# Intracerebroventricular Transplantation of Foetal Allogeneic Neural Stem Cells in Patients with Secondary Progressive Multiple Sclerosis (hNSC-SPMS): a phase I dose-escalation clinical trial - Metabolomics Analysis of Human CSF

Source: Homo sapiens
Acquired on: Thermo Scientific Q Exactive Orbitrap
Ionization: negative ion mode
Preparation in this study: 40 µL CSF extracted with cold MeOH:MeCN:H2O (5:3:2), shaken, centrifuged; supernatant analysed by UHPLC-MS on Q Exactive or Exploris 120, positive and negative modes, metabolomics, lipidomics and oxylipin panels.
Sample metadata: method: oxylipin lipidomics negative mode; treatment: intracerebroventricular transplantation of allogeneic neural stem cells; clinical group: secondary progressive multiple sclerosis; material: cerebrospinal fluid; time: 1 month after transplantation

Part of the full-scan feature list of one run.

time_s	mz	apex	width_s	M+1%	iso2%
53	123.901	1.5e5	4	-	-
53	245.983	1.4e5	2	-	-
53	551.148	1.4e5	2	46	22
53	171.946	1.3e5	3	-	-
53	258.997	1.3e5	2	22	30
53	276.086	1.3e5	2	-	-
53	134.864	1.3e5	4	-	-
53	313.052	1.3e5	2	-	-
53	218.103	1.2e5	2	-	-
53	272.958	1.2e5	4	-	-
53	180.917	1.1e5	4	-	-
53	371.011	1.1e5	2	-	-
53	230.013	1.1e5	2	-	-
53	383.024	1.0e5	2	-	-
53	242.067	1.0e5	2	-	-
53	235.974	1.0e5	2	-	-
53	257.076	9.7e4	3	-	-
53	154.061	9.7e4	20	-	-
53	208.983	9.5e4	4	-	-
53	173.962	9.3e4	2	-	-
53	292.943	9.3e4	2	-	-
53	187.990	9.2e4	2	-	-
53	187.041	8.6e4	2	-	-
53	381.040	8.5e4	2	-	-
53	144.066	8.3e4	2	-	-
53	213.001	8.2e4	6	-	-
53	260.078	7.5e4	2	-	-
53	263.009	7.2e4	3	-	-
53	269.942	7.1e4	3	-	-
53	325.016	6.9e4	3	-	-
53	466.969	6.8e4	2	-	-
53	261.041	6.6e4	2	-	-
53	142.050	6.3e4	3	-	-
53	269.088	6.1e4	2	-	-
53	405.007	6.1e4	2	-	-
53	258.958	6.1e4	2	-	-
53	155.045	6.0e4	7	-	-
53	136.862	5.7e4	4	-	-
53	440.060	5.5e4	2	-	-
53	282.060	5.5e4	2	-	-
53	335.961	5.0e4	7	-	-
53	294.940	5.0e4	2	-	-
53	227.905	4.8e4	4	-	-
53	114.935	4.6e4	61	-	-
53	467.959	4.5e4	2	-	-
53	155.951	4.5e4	2	-	-
53	116.034	4.3e4	9	-	-
53	234.976	4.2e4	2	-	-
53	347.885	4.2e4	2	-	-
53	148.967	4.0e4	4	-	-
53	114.018	4.0e4	24	-	-
53	237.002	3.9e4	2	-	-
53	257.900	3.8e4	9	-	-
53	167.046	3.4e4	4	-	-
53	199.022	3.2e4	3	-	-
53	143.950	3.2e4	2	-	-
53	166.948	3.0e4	2	-	-
53	473.860	2.7e4	2	-	-
53	160.998	3.1e5	3	-	-
53	413.904	1.5e5	4	-	-
53	139.050	1.2e5	10	-	-
53	316.956	1.1e5	2	-	-
53	162.995	9.3e4	4	-	-
53	222.030	9.2e4	3	-	-
53	154.927	9.1e4	15	-	-
53	326.984	9.0e4	3	-	-
53	204.941	8.9e4	3	-	-
53	177.022	8.6e4	2	-	-
53	322.856	7.8e4	3	-	-
53	252.980	7.5e4	3	-	-
53	217.884	7.0e4	6	-	-
53	318.953	6.6e4	2	-	-
53	183.915	6.2e4	5	-	-
53	415.901	5.8e4	3	-	-
53	369.961	5.7e4	4	-	-
53	471.863	5.3e4	4	-	-
53	269.026	5.2e4	3	-	-
53	206.938	5.1e4	3	-	-
53	253.861	5.1e4	4	-	-
53	438.998	5.1e4	2	-	-
53	376.911	5.0e4	2	-	-
53	374.915	4.9e4	2	-	-
53	264.898	4.9e4	4	-	-
53	262.900	4.8e4	4	-	-
53	271.940	4.8e4	3	-	-
53	110.023	4.6e4	63	-	-
53	384.943	4.3e4	3	-	-
53	247.044	4.2e4	3	-	-
53	347.979	3.9e4	2	-	-
53	192.935	3.9e4	7	-	-
53	332.885	3.8e4	4	-	-
53	182.946	3.4e4	5	-	-
53	250.975	3.2e4	3	-	-
53	163.051	3.2e4	8	-	-
53	229.902	2.9e4	2	-	-
53	286.934	2.7e4	5	-	-
53	126.019	2.5e4	4	-	-
54	181.918	2.0e5	4	-	-
54	229.069	1.9e5	3	-	-
54	180.920	1.0e5	4	-	-
54	198.924	6.4e4	4	-	-
54	320.859	5.6e4	4	-	-
54	224.031	5.4e4	10	-	-
54	337.013	4.6e4	3	-	-
54	182.916	4.4e4	6	-	-
54	121.896	3.9e4	6	-	-
54	219.892	3.4e4	2	-	-
54	142.061	2.9e4	3	-	-
54	136.051	2.8e5	12	-	-
54	122.035	2.7e5	7	-	-
54	125.035	1.9e5	23	-	-
54	166.061	1.2e5	7	-	-
54	152.046	9.9e4	7	-	-
54	116.024	8.4e4	65	-	-
54	113.034	7.1e4	23	-	-
54	150.030	5.4e4	6	-	-
54	219.088	4.8e4	20	-	-
54	217.073	4.4e4	6	-	-
54	120.019	4.4e4	9	-	-
54	190.073	4.0e4	8	-	-
54	199.062	3.9e4	10	-	-
54	217.895	3.7e4	4	-	-
54	168.831	3.5e4	4	-	-
54	196.072	3.5e4	7	-	-
54	181.072	3.3e4	23	-	-
54	394.972	3.2e4	3	-	-
54	340.917	2.8e4	4	-	-
54	228.942	2.8e4	2	-	-
55	134.894	1.6e5	8	-	-
55	131.035	1.3e5	7	-	-
55	166.835	7.5e4	5	-	-
55	201.078	7.4e4	9	-	-
55	108.019	6.5e4	65	-	-
55	176.046	5.4e4	6	-	-
55	126.030	5.1e4	14	-	-
55	200.921	4.4e4	7	-	-
55	272.929	4.1e4	7	-	-
55	282.958	4.1e4	6	-	-
55	135.019	3.9e4	6	-	-
55	145.966	3.9e4	40	-	-
55	330.888	3.4e4	5	-	-
55	124.893	3.4e4	12	-	-
55	192.917	3.2e4	12	-	-
55	246.100	2.7e4	5	-	-
55	224.999	2.5e4	6	-	-
55	134.035	2.9e5	20	-	-
55	121.040	1.8e5	65	-	-
55	133.040	1.6e5	64	-	-
55	157.051	1.4e5	8	-	-
55	164.046	1.1e5	6	-	-
55	119.024	1.0e5	7	-	-
55	149.046	8.8e4	6	-	-
55	227.053	8.4e4	3	-	-
55	172.998	7.9e4	3	-	-
55	123.019	6.5e4	7	-	-
55	141.030	5.1e4	7	-	-
55	151.061	4.8e4	11	-	-
55	214.073	4.7e4	7	-	-
55	120.898	4.7e4	7	-	-
55	172.051	4.6e4	7	-	-
55	188.057	3.2e4	4	-	-
55	169.051	3.1e4	3	-	-
55	220.084	2.5e4	3	-	-
55	160.051	1.3e5	6	-	-
55	137.035	1.3e5	7	-	-
55	107.035	1.2e5	24	-	-
55	107.024	1.2e5	25	-	-
55	189.078	1.1e5	10	-	-
55	133.051	1.1e5	23	-	-
55	118.040	1.1e5	24	-	-
55	146.035	9.6e4	6	-	-
55	177.077	9.4e4	23	-	-
55	178.062	8.5e4	7	-	-
55	205.073	6.6e4	6	-	-
55	173.046	6.3e4	6	-	-
55	191.057	5.7e4	6	-	-
55	138.030	5.2e4	6	-	-
55	231.088	4.2e4	9	-	-
55	125.891	4.2e4	10	-	-
55	158.035	4.1e4	7	-	-
55	350.945	3.6e4	6	-	-
55	137.046	3.4e4	6	-	-
55	183.027	3.4e4	2	-	-
55	127.014	3.1e4	95	-	-
55	360.975	2.9e4	8	-	-
55	129.029	2.9e4	10	-	-
56	163.062	2.1e5	8	-	-
56	110.035	1.2e5	31	-	-
56	187.062	1.1e5	6	-	-
56	140.046	1.0e5	7	-	-
56	193.073	6.1e4	7	-	-
56	216.089	5.8e4	6	-	-
56	172.062	5.3e4	7	-	-
56	126.880	5.0e4	12	-	-
56	142.040	5.0e4	7	-	-
56	149.035	4.8e4	6	-	-
56	156.056	4.6e4	27	-	-
56	228.089	4.6e4	5	-	-
56	129.878	4.3e4	11	-	-
56	128.877	3.3e4	16	-	-
